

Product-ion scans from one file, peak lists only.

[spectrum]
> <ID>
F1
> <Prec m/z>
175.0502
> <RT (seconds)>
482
104.050(15)
106.029(4)
119.061(4)
120.045(10)
131.061(4)
132.044(21)
147.055(45)
160.027(16)
173.035(4)
175.050(100)
